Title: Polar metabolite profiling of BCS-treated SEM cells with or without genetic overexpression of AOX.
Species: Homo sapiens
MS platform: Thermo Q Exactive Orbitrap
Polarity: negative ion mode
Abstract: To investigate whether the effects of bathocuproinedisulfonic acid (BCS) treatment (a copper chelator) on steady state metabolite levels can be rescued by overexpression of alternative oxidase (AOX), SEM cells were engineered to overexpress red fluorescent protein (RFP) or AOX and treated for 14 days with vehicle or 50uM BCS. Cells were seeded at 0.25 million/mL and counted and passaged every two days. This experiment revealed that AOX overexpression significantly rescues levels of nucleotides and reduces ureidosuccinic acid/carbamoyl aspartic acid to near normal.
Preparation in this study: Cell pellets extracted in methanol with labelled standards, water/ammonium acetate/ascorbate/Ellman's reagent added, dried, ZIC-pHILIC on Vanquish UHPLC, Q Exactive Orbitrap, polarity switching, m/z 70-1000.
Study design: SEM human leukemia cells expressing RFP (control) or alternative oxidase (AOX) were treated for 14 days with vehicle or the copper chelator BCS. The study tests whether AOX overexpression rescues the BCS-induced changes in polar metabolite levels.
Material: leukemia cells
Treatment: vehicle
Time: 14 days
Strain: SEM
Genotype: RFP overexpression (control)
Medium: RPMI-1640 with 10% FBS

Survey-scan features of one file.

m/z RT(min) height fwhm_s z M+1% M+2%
734.737 18.43 2.9e5 10 - - -
284.898 18.43 1.3e5 11 - - -
946.670 18.43 1.2e5 10 - - -
392.880 18.43 1.1e5 9 - - -
288.895 18.43 1.1e5 9 - - -
701.752 18.43 1.1e5 6 - - -
432.873 18.43 9.6e4 9 - - -
648.768 18.43 8.8e4 7 1 23 -
681.756 18.45 8.8e4 6 1 26 -
72.970 18.46 5.5e5 6 - - -
856.679 18.46 1.6e5 8 - - -
286.916 18.46 1.6e5 9 - - -
205.917 18.46 1.4e5 14 - - -
220.944 18.46 1.1e5 18 - - -
656.755 18.46 9.4e4 4 1 35 -
383.856 18.46 8.9e4 5 - - -
689.742 18.46 7.7e4 5 - - -
644.746 18.48 1.8e5 6 1 17 15
363.860 18.48 1.3e5 6 - - -
326.909 18.48 1.2e5 10 - - -
206.911 18.48 4.5e5 12 - - -
472.808 18.48 4.2e5 8 1 6 18
578.773 18.48 1.9e5 6 - - -
424.828 18.48 1.8e5 6 1 21 -
750.714 18.48 1.8e5 8 - - -
872.652 18.48 1.1e5 6 - - -
206.917 18.48 9.2e4 12 - - -
664.742 18.48 7.5e4 6 - - -
272.900 18.48 6.8e4 11 - - -
684.741 18.48 6.6e4 7 - - -
432.816 18.51 7.7e5 9 1 5 14
538.779 18.51 3.0e5 9 1 7 13
594.747 18.51 1.1e5 7 - - -
660.720 18.51 1.0e5 7 1 43 20
766.687 18.51 1.0e5 6 - - -
366.844 18.53 1.0e6 8 1 4 13
326.851 18.53 1.6e6 10 1 3 10
448.789 18.53 5.0e5 9 1 9 19
488.782 18.53 3.2e5 8 - - -
554.755 18.53 2.2e5 7 - - -
200.942 18.53 1.9e5 17 - - -
161.957 18.53 1.6e5 17 - - -
782.660 18.53 1.1e5 6 - - -
676.696 18.53 9.4e4 6 - - -
610.723 18.53 8.2e4 8 - - -
798.635 18.53 6.9e4 6 - - -
490.780 18.53 6.7e4 9 - - -
304.869 18.55 1.0e5 11 - - -
302.890 18.55 7.6e4 13 - - -
140.940 18.56 2.5e5 17 - - -
570.729 18.56 1.7e5 8 - - -
156.952 18.56 1.6e5 18 - - -
382.818 18.58 6.2e5 9 1 5 20
504.755 18.58 2.1e5 9 1 5 28
692.670 18.58 8.1e4 6 1 35 40
342.826 18.59 1.0e6 12 1 4 22
464.763 18.59 3.6e5 11 - - -
586.703 18.59 1.3e5 9 - - -
400.790 18.61 1.2e5 14 - - -
466.761 18.61 1.1e5 9 - - -
194.908 18.61 2.7e5 15 - - -
180.952 18.61 1.1e5 18 - - -
398.792 18.63 4.3e5 14 - - -
480.737 18.63 2.7e5 19 - - -
520.729 18.63 1.4e5 11 - - -
276.853 18.64 1.5e6 17 1 2 22
602.676 18.64 1.2e5 12 1 12 39
482.735 18.64 1.1e5 20 - - -
119.002 18.64 7.8e4 23 - - -
95.986 18.66 1.4e6 25 - - -
358.799 18.66 7.0e5 21 - - -
360.797 18.66 1.9e5 18 - - -
320.844 18.66 1.6e5 16 - - -
74.968 18.66 1.4e5 26 - - -
114.980 18.66 6.4e4 28 - - -
154.915 18.69 1.2e6 19 - - -
139.975 18.69 1.0e6 26 - - -
156.913 18.69 1.7e5 19 - - -
200.903 18.69 1.7e5 22 - - -
97.984 18.69 9.7e4 25 - - -
198.905 18.71 1.3e6 20 - - -
292.827 18.71 7.1e5 17 - - -
374.773 18.71 3.7e5 19 - - -
496.711 18.71 2.6e5 20 - - -
336.817 18.71 2.4e5 17 - - -
294.826 18.71 1.9e5 17 - - -
177.931 18.71 7.8e4 19 - - -
436.773 18.71 7.4e4 17 - - -
474.729 18.71 6.4e4 16 - - -
414.766 18.73 2.8e5 23 1 5 37
338.816 18.73 6.6e4 16 - - -
512.685 18.74 1.1e5 17 - - -
498.709 18.74 9.8e4 22 - - -
536.702 18.74 9.5e4 24 - - -
618.652 18.74 8.8e4 22 1 13 50
141.974 18.74 7.9e4 26 - - -
552.677 18.74 6.9e4 21 - - -
216.916 18.74 6.5e4 22 - - -
376.771 18.76 1.4e5 16 - - -
430.740 18.77 1.3e5 20 - - -
112.988 18.77 7.7e4 40 - - -
596.668 18.77 7.6e4 19 - - -
122.967 18.79 9.1e5 6 - - -
188.939 18.79 3.6e5 6 - - -
244.906 18.81 4.9e5 2 - - -
310.877 18.81 3.5e5 3 - - -
326.851 18.81 3.3e5 2 - - -
366.844 18.81 2.0e5 2 - - -
432.816 18.81 1.4e5 3 - - -
448.789 18.81 1.3e5 2 - - -
99.009 18.87 2.9e5 14 - - -
93.019 18.92 7.4e4 46 - - -
101.024 19.00 2.3e5 73 - - -
334.896 19.02 3.3e5 6 - - -
350.870 19.02 2.5e5 3 - - -
416.842 19.02 2.4e5 8 - - -
111.009 19.03 4.4e5 23 - - -
99.009 19.05 2.6e5 8 - - -
326.852 19.05 2.3e5 17 - - -
122.967 19.08 1.1e6 6 - - -
162.960 19.08 1.0e6 5 - - -
204.913 19.08 8.3e5 8 - - -
228.932 19.08 7.5e5 7 - - -
188.939 19.08 6.5e5 6 - - -
244.906 19.08 5.5e5 5 - - -
310.877 19.08 3.8e5 3 - - -
166.957 19.08 3.1e5 6 - - -
178.934 19.08 2.7e5 8 - - -
366.844 19.08 1.6e5 17 - - -
432.816 19.08 1.4e5 8 - - -
140.978 19.08 1.1e5 6 - - -
448.789 19.08 1.0e5 14 - - -
472.808 19.08 7.4e4 9 - - -
111.009 19.16 4.3e5 6 - - -
112.988 19.18 7.8e4 13 - - -
89.024 19.21 6.2e5 31 - - -
112.988 19.31 7.1e4 9 - - -
400.868 19.33 1.2e5 3 - - -
416.842 19.33 1.1e5 5 - - -
456.834 19.33 6.7e4 4 - - -
89.024 19.34 6.2e5 8 - - -
116.928 19.42 4.3e5 16 - - -
99.009 19.42 2.9e5 11 - - -
116.928 19.52 5.4e5 13 - - -
112.988 19.52 6.5e4 9 - - -
89.024 19.57 6.4e5 6 - - -
129.092 19.65 2.9e5 39 - - -
99.009 19.65 2.7e5 14 - - -
112.988 19.65 6.9e4 9 - - -
294.903 19.73 1.0e6 3 - - -
166.957 19.73 9.8e5 6 - - -
334.896 19.73 8.9e5 3 - - -
400.868 19.73 7.9e5 3 - - -
140.978 19.73 3.5e5 6 - - -
440.860 19.73 3.2e5 3 - - -
184.968 19.73 3.1e5 6 - - -
268.924 19.73 2.6e5 3 - - -
80.012 19.73 2.0e5 6 - - -
144.975 19.73 1.9e5 6 - - -
416.841 19.73 1.7e5 3 - - -
350.870 19.73 1.6e5 3 - - -
204.971 19.73 1.0e5 6 - - -
456.835 19.73 8.5e4 3 - - -
270.942 19.73 8.2e4 3 - - -
522.805 19.73 6.4e4 3 - - -
